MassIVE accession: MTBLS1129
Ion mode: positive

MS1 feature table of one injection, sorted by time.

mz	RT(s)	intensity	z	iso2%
531.290	387	4.5e3	2	-
501.287	387	3.1e3	-	-
779.926	387	3.0e3	-	-
778.927	387	8.0e3	2	-
462.518	387	7.5e3	-	-
422.302	387	7.4e3	1	-
323.130	387	3.6e3	-	-
547.345	387	3.4e3	-	-
508.757	387	2.9e3	-	-
512.316	387	1.3e4	2	-
561.313	387	1.3e4	-	-
486.267	387	7.9e3	-	-
529.293	387	4.0e3	2	-
749.931	387	3.6e3	-	-
498.784	387	2.6e3	-	-
470.287	388	1.2e4	2	-
497.250	388	2.0e4	2	-
917.597	388	2.0e4	1	18
607.311	388	1.3e4	-	-
184.072	388	1.1e4	-	-
289.654	388	1.1e4	2	-
736.903	388	9.9e3	2	-
939.568	388	9.0e3	1	30
940.568	388	5.3e3	1	-
912.500	388	4.8e3	-	-
489.772	388	4.7e3	2	-
973.518	388	3.4e3	1	-
976.558	388	3.0e3	2	-
240.099	388	3.0e3	-	-
625.452	388	1.0e4	1	-
524.157	388	9.2e3	-	-
715.895	388	7.3e3	2	-
894.489	388	5.2e3	1	-
533.841	388	4.8e3	-	-
802.000	388	4.0e3	2	-
290.639	388	3.8e3	-	-
528.251	388	3.4e3	-	-
271.650	388	3.4e3	-	-
159.946	388	2.8e3	-	-
491.309	389	1.8e4	2	-
439.943	389	1.7e4	-	-
239.636	389	1.2e4	-	-
230.638	389	7.1e3	2	-
870.487	389	5.6e3	1	-
435.226	389	5.5e3	-	-
770.958	389	4.1e3	2	-
759.973	389	2.9e3	2	-
998.084	389	2.9e3	-	-
372.345	389	2.8e3	-	-
875.587	389	1.6e4	1	-
364.260	389	1.4e4	1	-
717.944	389	1.4e4	2	-
251.152	389	8.6e3	-	-
508.285	389	7.8e3	2	-
395.256	389	6.4e3	1	-
449.784	389	5.9e3	1	-
956.062	389	3.7e3	-	-
345.166	389	3.2e3	2	-
852.477	389	2.9e3	1	-
550.317	389	2.7e3	-	-
426.731	389	2.1e4	1	-
460.500	389	6.6e3	-	-
897.558	389	6.2e3	1	26
590.329	389	6.1e3	1	-
477.780	389	5.7e3	-	-
728.929	389	4.7e3	2	-
510.786	389	4.3e3	1	-
509.289	389	4.2e3	-	-
426.841	389	3.5e3	-	-
415.193	389	3.5e3	-	-
552.319	389	3.5e3	2	-
931.497	389	3.0e3	1	62
660.534	389	2.9e3	-	-
331.619	389	2.7e3	-	-
474.230	390	1.7e4	-	-
260.658	390	1.1e4	2	-
494.218	390	1.0e4	-	-
623.298	390	9.0e3	1	-
476.747	390	8.4e3	-	-
177.957	390	7.8e3	-	-
314.642	390	5.1e3	2	-
694.888	390	4.7e3	2	-
468.757	390	3.8e3	-	-
240.622	390	2.9e3	-	-
331.624	390	2.8e3	-	-
528.363	390	1.4e4	1	-
322.631	390	1.3e4	2	-
451.212	390	5.7e3	-	-
935.525	390	3.2e3	-	-
331.125	390	2.7e3	-	-
629.315	390	1.7e4	1	-
506.274	390	1.4e4	1	-
539.240	390	9.5e3	1	-
644.263	390	4.4e3	-	-
645.277	390	3.1e3	1	-
332.337	391	1.2e4	-	-
198.942	391	1.2e4	-	-
151.035	391	5.5e3	-	-
280.098	391	5.5e3	-	-
530.325	391	5.0e3	-	-
259.140	391	3.7e3	-	-
594.350	391	1.2e4	1	-
513.282	391	8.8e3	-	-
548.370	391	8.3e3	1	-
448.340	391	7.0e3	-	-
327.289	391	5.4e3	1	-
570.355	391	4.0e3	-	-
562.243	392	4.1e3	-	-
782.563	392	3.7e3	1	-
82.015	392	2.7e3	-	-
621.296	392	5.8e3	1	-
305.663	392	4.2e3	2	-
563.300	392	3.3e3	-	-
258.130	392	3.3e3	-	-
253.629	392	2.8e3	-	-
637.266	392	7.7e3	1	-
363.319	392	3.8e3	-	-
319.135	392	3.7e3	-	-
472.360	392	3.2e3	-	-
274.653	393	7.3e3	-	-
625.390	393	5.3e3	1	-
406.269	393	8.9e3	1	-
300.991	393	6.7e3	1	15
399.178	393	6.2e3	1	-
301.140	393	6.1e3	-	-
508.298	393	3.2e3	-	-
259.153	393	3.1e3	-	-
421.234	393	2.7e3	-	-
361.234	393	2.0e4	-	-
465.281	393	1.8e4	-	-
355.069	393	3.0e3	-	-
752.515	393	2.9e3	-	-
505.256	393	2.7e3	-	-
289.661	393	2.6e3	-	-
411.093	394	1.7e4	1	20
184.002	394	7.2e3	-	-
156.040	394	3.8e3	-	-
125.087	394	3.8e3	-	-
371.098	394	3.5e3	1	28
167.012	394	1.0e4	-	-
272.933	394	5.2e3	-	-
139.017	394	4.0e3	-	-
282.907	394	3.1e3	-	-
169.046	394	3.1e3	-	-
143.996	394	1.6e4	-	-
255.942	394	9.0e3	-	-
232.927	394	4.7e3	-	-
82.018	394	2.7e3	-	-
128.019	395	7.9e3	-	-
112.978	395	6.9e3	-	-
231.907	395	3.4e3	-	-
126.989	395	3.1e3	-	-
342.339	395	5.1e3	-	-
313.275	395	4.0e3	1	-
258.130	396	3.7e3	-	-
474.353	396	2.7e3	-	-
326.379	397	3.2e3	-	-
528.306	397	6.7e3	1	-
252.643	397	6.1e3	2	-
565.256	397	8.2e3	1	-
520.234	397	7.9e3	1	48
310.313	397	6.3e3	-	-
632.215	397	5.3e3	1	15
782.564	397	5.1e3	1	17
365.304	397	3.5e3	-	-
279.609	397	3.2e3	-	-
587.238	397	3.0e3	-	-
824.533	397	2.9e3	1	-
482.236	398	1.6e4	-	-
292.300	398	1.6e4	1	-
483.288	398	1.5e4	2	-
443.249	398	1.1e4	-	-
464.814	398	1.1e4	1	-
270.609	398	1.0e4	2	-
310.307	398	6.0e3	1	-
446.306	398	4.6e3	1	-
501.230	398	4.6e3	-	-
965.563	398	4.6e3	1	-
244.146	398	3.9e3	-	-
502.761	398	3.5e3	1	-
273.663	398	1.0e4	2	-
441.206	398	7.0e3	1	-
446.301	398	5.0e3	1	-
390.276	398	3.4e3	1	-
808.582	398	3.3e3	1	42
273.667	398	1.1e4	2	-
258.133	398	3.6e3	-	-
586.328	398	3.1e3	-	-
293.663	399	2.0e4	2	-
440.410	399	8.5e3	1	-
780.511	399	5.5e3	1	-
485.278	399	3.9e3	-	-
632.326	399	4.9e3	-	-
253.633	399	1.1e4	2	-
490.288	399	1.3e4	1	-
463.210	399	4.8e3	-	-
450.296	400	1.4e4	-	-
341.266	400	3.0e3	-	-
274.656	401	1.4e4	2	-
736.486	401	7.4e3	1	-
